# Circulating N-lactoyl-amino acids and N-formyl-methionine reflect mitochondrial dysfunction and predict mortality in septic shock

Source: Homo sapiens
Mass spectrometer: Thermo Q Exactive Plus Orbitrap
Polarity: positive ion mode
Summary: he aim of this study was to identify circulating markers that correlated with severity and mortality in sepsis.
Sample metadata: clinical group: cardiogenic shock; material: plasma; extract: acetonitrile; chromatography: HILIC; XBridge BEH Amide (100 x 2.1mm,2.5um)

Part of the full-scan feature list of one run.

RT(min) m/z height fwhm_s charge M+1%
8.54 125.060 1.1e4 58 - -
8.54 319.061 1.1e4 16 - -
8.54 98.043 1.0e4 12 - -
8.54 149.117 8.6e3 19 - -
8.56 241.031 1.6e4 263 - -
8.56 299.110 9.2e3 15 - -
8.56 175.985 8.5e3 15 - -
8.59 256.263 1.1e4 16 - -
8.59 136.051 9.5e3 24 - -
8.59 185.117 9.2e3 36 - -
8.59 160.097 8.5e3 12 - -
8.61 127.075 1.8e4 34 - -
8.61 114.073 1.2e4 38 - -
8.61 338.870 1.1e4 20 - -
8.61 149.931 1.1e4 26 - -
8.61 98.024 9.3e3 13 - -
8.63 183.102 1.2e4 37 - -
8.63 228.090 1.1e4 15 - -
8.63 454.161 1.1e4 28 - -
8.63 437.015 9.5e3 36 - -
8.63 258.947 9.0e3 11 - -
8.63 123.092 8.9e3 8 - -
8.63 101.079 8.1e3 12 - -
8.65 279.093 1.3e4 168 - -
8.65 111.044 1.1e4 111 - -
8.65 262.907 9.4e3 25 - -
8.67 344.113 1.1e4 93 - -
8.67 95.049 8.9e3 21 - -
8.70 323.910 1.4e4 160 - -
8.70 303.903 1.4e4 193 - -
8.70 136.087 1.2e4 17 - -
8.70 118.082 9.1e3 8 - -
8.72 331.002 1.6e4 404 - -
8.72 111.080 1.2e4 102 - -
8.72 392.981 9.3e3 8 - -
8.74 294.877 1.5e4 239 - -
8.74 123.080 1.2e4 48 - -
8.74 387.978 1.1e4 9 - -
8.74 229.962 1.0e4 16 - -
8.74 184.889 9.9e3 17 - -
8.74 139.988 9.4e3 17 - -
8.74 182.092 8.0e3 11 - -
8.76 399.891 1.4e4 97 - -
8.76 287.092 1.1e4 11 - -
8.76 112.059 9.9e3 30 - -
8.76 208.100 9.4e3 60 - -
8.76 198.185 8.8e3 25 - -
8.76 141.055 8.7e3 12 - -
8.76 415.211 8.6e3 13 - -
8.76 169.086 8.2e3 11 - -
8.78 125.096 1.2e4 82 - -
8.78 144.085 1.1e4 91 - -
8.78 94.930 9.7e3 9 - -
8.78 199.009 9.3e3 16 - -
8.78 153.102 8.6e3 15 - -
8.85 258.881 1.1e4 17 - -
8.85 263.013 9.1e3 19 - -
8.87 142.098 9.0e3 12 - -
8.87 125.060 8.9e3 15 - -
8.87 326.976 8.6e3 15 - -
8.90 507.943 1.2e4 61 - -
8.90 150.091 1.0e4 16 - -
8.90 294.155 9.8e3 45 - -
8.90 164.082 8.8e3 16 - -
8.90 120.966 8.2e3 11 - -
8.92 338.869 9.4e3 17 - -
8.92 171.113 8.7e3 17 - -
8.94 291.087 1.4e4 333 - -
8.94 98.043 1.2e4 25 - -
8.94 112.062 1.2e4 42 - -
8.96 204.098 1.2e4 13 - -
8.96 221.090 1.2e4 57 - -
8.96 126.074 1.2e4 40 - -
8.96 549.990 1.1e4 44 - -
8.96 249.108 1.1e4 13 - -
8.96 332.952 1.0e4 12 - -
8.96 84.064 9.9e3 9 - -
8.96 123.941 9.5e3 12 - -
8.96 139.112 7.7e3 24 - -
8.98 305.045 1.1e4 13 - -
8.98 248.095 1.0e4 5 - -
8.98 256.263 1.0e4 37 - -
8.98 257.074 9.8e3 19 - -
8.98 128.949 8.4e3 7 - -
9.01 324.147 1.4e4 397 - -
9.01 311.163 1.3e4 63 - -
9.01 132.076 1.1e4 41 - -
9.01 199.069 1.1e4 8 - -
9.01 169.086 1.0e4 12 - -
9.01 401.135 1.0e4 12 - -
9.01 114.073 9.4e3 21 - -
9.01 130.958 8.9e3 29 - -
9.01 118.082 8.9e3 15 - -
9.01 107.086 8.6e3 22 - -
9.05 387.978 1.6e4 44 - -
9.07 149.082 1.3e4 346 - -
9.07 585.920 1.2e4 30 - -
9.07 319.061 9.6e3 15 - -
9.12 338.884 2.0e4 259 - -
9.12 348.013 1.6e4 61 - -
9.12 120.048 1.2e4 46 - -
9.12 712.992 1.2e4 26 - -
9.12 308.116 1.2e4 12 - -
9.12 277.199 1.2e4 29 - -
9.12 316.188 1.1e4 70 - -
9.12 192.088 1.1e4 131 - -
9.12 223.063 1.1e4 36 - -
9.12 111.080 1.1e4 12 - -
9.12 136.087 9.4e3 8 - -
9.12 119.060 8.7e3 15 - -
9.12 286.968 8.5e3 11 - -
9.14 363.036 1.7e4 67 - -
9.14 381.986 1.6e4 56 - -
9.14 240.998 1.1e4 17 - -
9.14 734.974 1.0e4 17 - -
9.14 248.095 9.7e3 16 - -
9.14 176.961 9.1e3 8 - -
9.14 300.928 8.9e3 11 - -
9.16 305.045 1.0e4 16 - -
9.18 183.102 9.5e3 11 - -
9.20 101.079 1.0e4 24 - -
9.20 142.098 1.0e4 12 - -
9.20 123.080 1.0e4 26 - -
9.20 189.970 8.9e3 15 - -
9.23 249.108 1.3e4 28 - -
9.23 199.009 1.1e4 29 - -
9.25 319.061 9.5e3 11 - -
9.25 176.122 9.3e3 12 - -
9.25 149.117 8.8e3 22 - -
9.25 150.066 8.6e3 12 - -
9.27 127.075 1.8e4 41 - -
9.27 443.986 1.4e4 59 - -
9.27 157.080 1.0e4 38 - -
9.27 575.974 9.0e3 22 - -
9.27 115.075 9.0e3 25 - -
9.29 90.037 9.8e3 28 - -
9.29 324.976 9.5e3 11 - -
9.29 136.051 8.9e3 26 - -
9.31 100.059 1.0e4 52 - -
9.31 127.061 9.5e3 12 - -
9.34 167.093 8.6e3 7 - -
9.36 161.128 1.0e4 40 - -
9.36 125.060 9.4e3 22 - -
9.40 338.146 1.2e4 77 - -
9.40 133.079 9.8e3 12 - -
9.42 183.975 1.2e4 33 - -
9.42 356.880 1.1e4 13 - -
9.42 96.081 9.7e3 17 - -
9.42 111.017 8.2e3 9 - -
9.45 171.113 8.8e3 11 - -
9.47 402.876 1.1e4 30 - -
9.47 200.058 1.1e4 20 - -
9.47 161.082 9.4e3 11 - -
9.47 309.147 9.1e3 8 - -
9.49 151.087 1.2e4 69 - -
9.49 192.050 1.0e4 37 - -
9.49 222.074 8.7e3 15 - -
9.49 136.087 8.6e3 22 - -
9.51 350.111 1.1e4 25 - -
9.51 186.058 1.0e4 17 - -
9.51 248.095 9.8e3 19 - -
9.53 127.075 1.7e4 21 - -
9.53 142.097 9.3e3 13 - -
9.53 84.064 9.1e3 22 - -
9.53 119.060 8.4e3 19 - -
9.56 308.116 1.1e4 22 - -
9.56 300.928 9.0e3 15 - -
9.56 98.043 8.9e3 7 - -
9.56 143.107 8.9e3 9 - -
9.58 76.059 1.3e4 57 - -
9.58 112.059 1.3e4 36 - -
9.60 312.155 1.7e4 114 - -
9.60 247.004 1.0e4 12 - -
9.60 184.889 9.9e3 42 - -
9.60 100.059 8.7e3 7 - -
9.62 287.092 1.2e4 46 - -
9.62 294.155 9.9e3 36 - -
9.64 125.082 1.2e4 32 - -
9.69 437.015 1.0e4 56 - -
9.71 372.071 1.3e4 81 - -
9.71 175.985 9.1e3 11 - -
9.71 254.939 8.8e3 7 - -
9.73 256.263 9.5e3 19 - -
9.73 98.096 9.0e3 29 - -
9.75 222.005 1.3e4 26 - -
9.75 454.161 1.2e4 65 - -
9.75 403.150 1.2e4 53 - -
9.75 228.090 1.1e4 60 - -
9.75 338.870 9.7e3 28 - -
9.75 171.113 9.6e3 11 - -
9.78 399.347 1.8e4 724 - -
9.78 279.903 1.4e4 231 - -
9.78 132.076 1.3e4 82 - -
9.78 292.127 1.3e4 48 - -
9.78 296.046 1.2e4 104 - -
9.78 279.093 1.2e4 30 - -
9.78 229.962 1.2e4 24 - -
9.78 356.880 1.2e4 81 - -
9.78 399.891 1.1e4 41 - -
9.78 391.066 1.1e4 26 - -
9.78 401.135 1.1e4 28 - -
9.78 258.980 1.0e4 15 - -
9.78 319.061 1.0e4 12 - -
9.80 360.985 1.6e4 186 - -
9.80 125.060 1.2e4 13 - -
9.80 280.121 1.0e4 49 - -
9.80 130.097 9.8e3 19 - -
9.82 120.048 1.1e4 41 - -
9.82 277.199 1.0e4 15 - -
9.82 305.045 1.0e4 36 - -
9.82 180.978 1.0e4 22 - -
9.82 292.959 9.3e3 15 - -
9.82 118.082 7.8e3 16 - -
9.84 396.990 1.2e4 56 - -
9.84 146.060 1.1e4 73 - -
9.84 169.086 9.5e3 24 - -
9.84 189.970 9.0e3 8 - -
9.86 135.066 1.6e4 428 - -
9.86 112.059 1.1e4 7 - -
9.86 204.098 9.1e3 13 - -
9.86 424.858 8.0e3 9 - -
9.89 101.107 1.2e4 127 - -
9.89 249.108 9.3e3 13 - -
9.91 100.059 9.0e3 11 - -
10.00 144.085 1.3e4 8 - -
10.00 90.037 1.1e4 13 - -
10.00 160.097 1.0e4 19 - -
10.00 175.985 8.3e3 9 - -
10.00 84.064 8.2e3 7 - -
10.00 150.091 7.5e3 8 - -
10.02 135.055 1.2e4 233 - -
10.02 277.199 1.2e4 44 - -
10.02 171.113 8.2e3 11 - -
10.04 221.090 9.7e3 24 - -
10.04 286.968 9.1e3 17 - -
10.06 85.028 9.1e3 25 - -
10.11 266.923 1.2e4 90 - -
10.11 123.941 8.8e3 9 - -
10.11 94.930 8.6e3 8 - -
10.13 127.075 2.1e4 25 - -
10.13 316.921 9.8e3 9 - -
10.13 123.092 7.2e3 15 - -
10.15 125.096 1.1e4 40 - -
10.15 109.065 9.1e3 12 - -
10.17 85.048 1.3e4 110 - -
10.17 134.081 1.0e4 13 - -
10.17 132.077 9.2e3 9 - -
10.20 127.074 1.6e4 16 - -
10.20 158.118 1.3e4 270 - -
10.20 256.263 1.0e4 17 - -
10.20 290.105 1.0e4 9 - -
10.22 147.931 1.2e4 82 - -
10.22 338.870 1.1e4 9 - -
10.22 254.939 1.0e4 12 - -
10.22 412.923 9.2e3 21 - -
10.22 144.085 8.6e3 13 - -
10.22 202.886 7.4e3 11 - -
10.24 302.103 1.2e4 115 - -
10.24 279.093 1.2e4 24 - -
10.24 123.080 1.1e4 48 - -
10.24 427.955 8.8e3 9 - -
10.24 119.060 8.4e3 8 - -
10.26 338.163 1.8e4 423 - -
10.26 226.904 1.1e4 132 - -
10.26 149.931 9.9e3 53 - -
10.26 350.111 9.3e3 12 - -
10.28 174.087 1.2e4 28 - -
10.37 185.117 9.4e3 38 - -
10.37 471.976 9.3e3 8 - -
10.37 118.091 9.0e3 19 - -
10.39 360.985 1.5e4 69 - -
10.39 454.161 1.2e4 41 - -
10.39 149.071 1.2e4 149 - -
10.39 160.097 1.1e4 11 - -
10.39 323.910 1.0e4 48 - -
10.39 219.174 1.0e4 15 - -
10.39 308.116 1.0e4 13 - -
10.39 360.906 9.1e3 12 - -
10.39 599.234 9.1e3 9 - -
10.39 282.048 8.0e3 9 - -
10.42 125.060 1.2e4 36 - -
10.42 136.087 1.0e4 25 - -
10.42 169.086 9.2e3 33 - -
10.42 288.196 8.7e3 9 - -
10.44 120.081 1.1e4 11 - -
10.44 120.966 9.7e3 12 - -
10.46 294.154 1.1e4 30 - -
10.46 279.030 1.0e4 54 - -
10.46 222.005 9.5e3 5 - -
10.48 183.975 1.4e4 52 - -
10.48 188.128 1.2e4 212 - -
10.48 96.081 9.0e3 15 - -
10.50 247.004 1.0e4 38 - -
10.50 258.980 9.8e3 28 - -
10.50 401.135 9.8e3 16 - -
10.50 120.048 9.7e3 38 - -
10.50 257.074 8.1e3 12 - -
10.53 303.903 1.2e4 56 - -
10.53 126.074 9.5e3 22 - -
10.53 107.060 8.9e3 24 - -
10.55 292.959 9.1e3 25 - -
10.57 133.079 1.1e4 11 - -
10.57 424.858 1.1e4 41 - -
10.57 338.870 1.1e4 22 - -
10.57 221.090 1.1e4 26 - -
10.57 222.074 9.2e3 8 - -
10.57 118.091 8.1e3 11 - -
10.59 338.146 1.4e4 82 - -
10.59 403.150 1.1e4 53 - -
10.59 286.968 1.0e4 38 - -
10.59 87.063 9.2e3 71 - -
10.59 215.092 8.9e3 11 - -
10.59 462.146 8.5e3 13 - -
10.59 186.112 7.3e3 8 - -
10.61 258.881 1.3e4 74 - -
10.61 311.163 1.2e4 135 - -
10.61 114.073 1.2e4 104 - -
10.61 292.127 9.6e3 26 - -
10.61 280.162 9.5e3 15 - -
10.61 144.085 9.4e3 13 - -
10.61 169.122 9.3e3 25 - -
10.61 268.915 8.7e3 34 - -
10.64 280.121 1.1e4 17 - -
10.64 380.851 1.0e4 15 - -
10.64 123.941 9.5e3 9 - -
10.64 145.134 8.8e3 24 - -
10.64 149.117 8.5e3 9 - -
10.66 150.091 9.9e3 13 - -
10.66 143.070 9.2e3 13 - -
10.68 316.921 1.0e4 22 - -
10.70 235.061 1.3e4 188 - -
10.70 98.096 1.0e4 49 - -
10.70 282.048 9.9e3 8 - -
10.70 157.080 8.2e3 9 - -
10.72 242.962 1.0e4 11 - -
10.72 346.071 9.4e3 25 - -
10.75 123.092 9.8e3 12 - -
10.77 300.928 1.2e4 33 - -
10.77 249.108 1.1e4 54 - -
10.77 119.060 1.1e4 21 - -
10.77 599.234 1.1e4 13 - -
10.77 153.102 9.8e3 20 - -
10.77 123.080 9.7e3 15 - -
10.77 107.086 9.4e3 32 - -
10.77 160.133 7.2e3 11 - -
10.79 134.045 1.0e4 48 - -
10.79 277.062 9.9e3 22 - -
10.79 121.966 9.1e3 5 - -
10.79 115.075 8.5e3 11 - -
10.86 120.081 1.1e4 49 - -
10.86 165.066 1.0e4 8 - -
10.86 247.004 1.0e4 13 - -
10.86 396.990 9.7e3 8 - -
10.86 101.079 8.6e3 25 - -
10.88 305.045 1.2e4 134 - -
10.88 120.966 1.1e4 59 - -
10.90 350.111 1.3e4 41 - -
10.90 146.060 1.3e4 25 - -
10.90 200.092 1.1e4 22 - -
10.92 395.195 9.4e3 13 - -
10.94 87.046 7.6e3 12 - -
10.97 192.050 1.1e4 11 - -
10.97 163.097 9.5e3 16 - -
11.01 156.948 1.1e4 15 - -
11.01 134.081 1.1e4 45 - -
11.01 95.049 9.5e3 5 - -
11.03 127.075 2.0e4 53 - -
11.05 151.096 1.4e4 360 - -
11.05 89.107 9.4e3 15 - -
11.05 296.046 8.3e3 16 - -
11.08 242.962 1.0e4 12 - -
11.08 292.127 9.2e3 15 - -
11.10 208.100 1.3e4 16 - -
11.10 338.870 1.0e4 15 - -
11.12 192.088 1.2e4 25 - -
11.12 127.061 9.6e3 16 - -
11.14 258.881 1.4e4 81 - -
11.14 184.889 9.9e3 54 - -
11.14 277.128 9.1e3 15 - -
11.14 98.024 9.1e3 16 - -
11.14 100.059 8.6e3 13 - -
11.23 324.147 1.3e4 70 - -
11.23 380.851 1.0e4 16 - -
11.23 141.055 9.2e3 9 - -
11.25 136.051 1.2e4 65 - -
11.25 181.072 1.1e4 21 - -
11.25 190.957 1.0e4 25 - -
11.28 89.107 9.3e3 9 - -
11.30 147.931 1.2e4 85 - -
11.30 429.022 1.1e4 13 - -
11.30 203.053 1.0e4 12 - -
11.30 200.059 1.0e4 12 - -
11.30 118.091 9.7e3 52 - -
11.30 109.065 9.1e3 16 - -
11.32 290.105 1.1e4 61 - -
11.32 144.085 1.1e4 16 - -
11.32 437.014 9.2e3 38 - -
11.34 279.903 1.0e4 11 - -
11.34 95.024 9.0e3 12 - -
11.36 320.884 1.8e4 134 - -
